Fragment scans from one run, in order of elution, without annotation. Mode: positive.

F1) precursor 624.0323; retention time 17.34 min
high, > 20 %: 622.0288
mid, 5–20 %: 475.9955, 477.9910, 540.0044, 558.0157
low, ≤ 5 %: 331.9538, 393.9744, 413.9751, 415.9759, 455.9885, 541.0112, 624.0359

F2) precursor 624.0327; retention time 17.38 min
high, > 20 %: 622.0291
mid, 5–20 %: 477.9870, 540.0052, 558.0187
low, ≤ 5 %: 329.9578, 331.9515, 351.9585, 393.9684, 415.9714, 455.9835, 475.9927, 541.0056, 624.0347

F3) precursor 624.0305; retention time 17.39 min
high, > 20 %: 622.0287
mid, 5–20 %: 393.9691, 477.9877, 540.0046, 558.0140
low, ≤ 5 %: 288.9280, 331.9533, 413.9761, 415.9763, 455.9871, 475.9945, 541.0085, 622.1064, 624.0354

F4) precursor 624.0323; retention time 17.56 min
high, > 20 %: 622.0297
mid, 5–20 %: 475.9951, 477.9863, 540.0065, 558.0167
low, ≤ 5 %: 331.9553, 333.9473, 393.9718, 413.9785, 415.9712, 455.9854, 541.0022, 624.0325

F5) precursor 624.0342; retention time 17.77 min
high, > 20 %: 622.0297
mid, 5–20 %: 455.9898, 477.9926, 540.0047, 558.0189
low, ≤ 5 %: 290.9292, 331.9523, 351.9579, 393.9698, 413.9814, 415.9742, 475.9952, 541.0110, 624.0402

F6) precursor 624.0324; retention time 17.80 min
high, > 20 %: 622.0295
mid, 5–20 %: 477.9883, 540.0059, 558.0149
low, ≤ 5 %: 125.9923, 289.9412, 331.9531, 393.9712, 413.9770, 455.9904, 475.9963, 541.0122, 624.0359

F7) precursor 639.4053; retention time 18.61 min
high, > 20 %: 639.4125
mid, 5–20 %: 140.0670, 249.0637, 298.9215, 301.1425, 304.9694, 321.1461, 321.2530, 339.2000, 339.9473, 357.1934, 365.1295, 530.1937, 556.3030

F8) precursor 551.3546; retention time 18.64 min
high, > 20 %: 551.3549
mid, 5–20 %: 107.9642, 184.8951, 248.9915, 285.2926, 323.2624, 358.7596, 361.1845, 410.5041, 454.1171, 466.2399, 499.0474, 515.2739, 549.2967

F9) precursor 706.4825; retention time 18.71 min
high, > 20 %: 409.2610, 679.4677, 706.4805
mid, 5–20 %: 117.0912, 157.1043, 175.1335, 327.2335, 343.2159, 389.2545, 438.2936, 467.3102, 467.8151, 495.3134, 505.3314

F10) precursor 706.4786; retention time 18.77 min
high, > 20 %: 389.2497, 496.3364, 706.4852
mid, 5–20 %: 117.0900, 186.1217, 313.1989, 331.2150, 380.2427, 409.2669, 438.2874, 447.2939, 467.8075, 505.3475, 554.8638

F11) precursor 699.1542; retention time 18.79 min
high, > 20 %: 117.0901, 313.1969, 342.2221, 380.2478, 389.2505, 409.2648, 410.2648, 438.2926, 438.7931, 447.2915, 467.3061, 525.3458, 621.4173, 679.4584

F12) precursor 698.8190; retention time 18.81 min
high, > 20 %: 175.1343, 233.1759, 313.1967, 380.2448, 389.2489, 409.2664, 438.2832, 438.7863, 447.2950, 467.3073, 467.8066, 496.3250, 505.3326, 525.3495

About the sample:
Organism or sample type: Homo sapiens
MS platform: maXis
Study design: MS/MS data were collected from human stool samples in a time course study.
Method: maXis instrument, MS/MS
Material: stool
Dataset: Human Stool Study from Human Stool
